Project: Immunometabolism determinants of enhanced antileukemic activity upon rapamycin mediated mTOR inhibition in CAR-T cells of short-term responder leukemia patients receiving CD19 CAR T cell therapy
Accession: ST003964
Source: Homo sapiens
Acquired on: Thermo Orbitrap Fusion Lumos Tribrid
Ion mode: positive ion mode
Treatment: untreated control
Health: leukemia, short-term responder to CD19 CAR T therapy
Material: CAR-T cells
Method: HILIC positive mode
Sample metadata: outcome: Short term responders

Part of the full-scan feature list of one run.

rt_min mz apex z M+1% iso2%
14.93 97.991 4.0e5 - - -
14.94 222.005 1.8e5 - - -
14.95 130.159 4.2e5 1 9 -
14.97 338.342 1.5e5 - - -
14.98 106.086 5.3e5 - - -
14.98 102.128 4.6e5 - - -
14.98 142.948 3.2e5 - - -
14.98 171.149 2.8e5 - - -
14.98 123.080 1.8e5 - - -
14.98 162.009 1.6e5 - - -
15.01 97.076 3.4e5 - - -
15.01 75.055 2.0e5 - - -
15.01 114.066 1.7e5 - - -
15.01 88.076 6.5e5 - - -
15.01 112.087 5.2e5 - - -
15.01 74.060 4.7e5 - - -
15.01 196.119 3.7e5 - - -
15.01 113.071 2.8e5 - - -
15.01 86.060 2.5e5 - - -
15.01 123.055 2.0e5 - - -
15.02 95.060 2.8e5 - - -
15.02 111.079 1.9e5 - - -
15.02 167.093 1.2e5 - - -
15.03 126.103 1.1e6 - - -
15.03 197.103 9.9e5 1 10 -
15.03 99.068 4.1e5 - - -
15.03 100.039 3.2e5 - - -
15.03 89.071 2.8e5 - - -
15.03 121.064 1.6e5 - - -
15.04 130.097 5.1e5 - - -
15.04 87.055 3.3e5 - - -
15.04 114.066 3.0e5 - - -
15.04 128.082 2.1e5 - - -
15.05 128.118 1.3e6 - - -
15.05 103.087 1.3e6 - - -
15.05 72.081 7.5e5 - - -
15.05 119.081 6.6e5 - - -
15.05 130.134 5.3e5 - - -
15.05 113.107 5.2e5 - - -
15.05 127.087 4.3e5 - - -
15.05 117.102 2.8e5 - - -
15.05 86.079 1.9e5 - - -
15.05 123.055 1.7e5 - - -
15.06 72.068 5.1e5 - - -
15.06 86.060 3.8e5 - - -
15.06 117.066 3.5e5 - - -
15.06 86.084 1.2e5 - - -
15.07 114.103 4.7e5 - - -
15.08 97.076 7.8e5 - - -
15.08 99.092 5.1e5 - - -
15.08 80.131 3.9e5 - - -
15.08 95.060 3.3e5 - - -
15.08 239.114 3.2e5 - - -
15.08 126.093 1.2e5 - - -
15.09 129.102 7.5e5 - - -
15.09 113.071 7.3e5 - - -
15.09 109.076 5.1e5 - - -
15.09 101.107 5.1e5 - - -
15.09 124.090 4.5e5 - - -
15.09 87.055 4.2e5 - - -
15.09 97.064 1.8e5 - - -
15.10 130.097 6.8e5 - - -
15.10 329.005 2.3e5 - - -
15.11 179.093 1.3e6 - - -
15.11 99.075 1.0e6 - - -
15.11 124.091 9.8e5 - - -
15.11 72.068 8.0e5 - - -
15.11 111.067 3.7e5 - - -
15.11 153.077 3.3e5 - - -
15.11 97.063 2.4e5 - - -
15.11 121.084 1.3e5 - - -
15.12 97.076 1.1e6 - - -
15.12 80.131 3.9e5 - - -
15.12 86.096 3.0e5 - - -
15.12 124.079 2.5e5 - - -
15.13 102.055 9.2e5 1 7 -
15.13 119.082 8.7e5 - - -
15.13 117.102 4.3e5 - - -
15.14 72.068 9.2e5 - - -
15.14 130.134 8.9e5 - - -
15.14 114.103 8.8e5 - - -
15.14 139.074 7.0e5 - - -
15.14 101.107 6.2e5 - - -
15.14 86.060 5.9e5 - - -
15.14 110.071 5.3e5 - - -
15.14 104.071 4.0e5 - - -
15.14 75.055 3.9e5 - - -
15.14 76.039 3.0e5 - - -
15.14 102.091 2.3e5 - - -
15.14 98.096 1.8e5 - - -
15.14 125.092 1.3e5 - - -
15.14 105.102 1.3e5 - - -
15.14 133.061 1.2e5 - - -
15.15 99.075 7.5e5 - - -
15.17 72.081 1.3e6 - - -
15.17 99.079 8.5e5 - - -
15.17 102.055 7.9e5 - - -
15.17 101.067 1.6e5 - - -
15.18 125.084 1.3e6 - - -
15.18 154.097 3.4e5 - - -
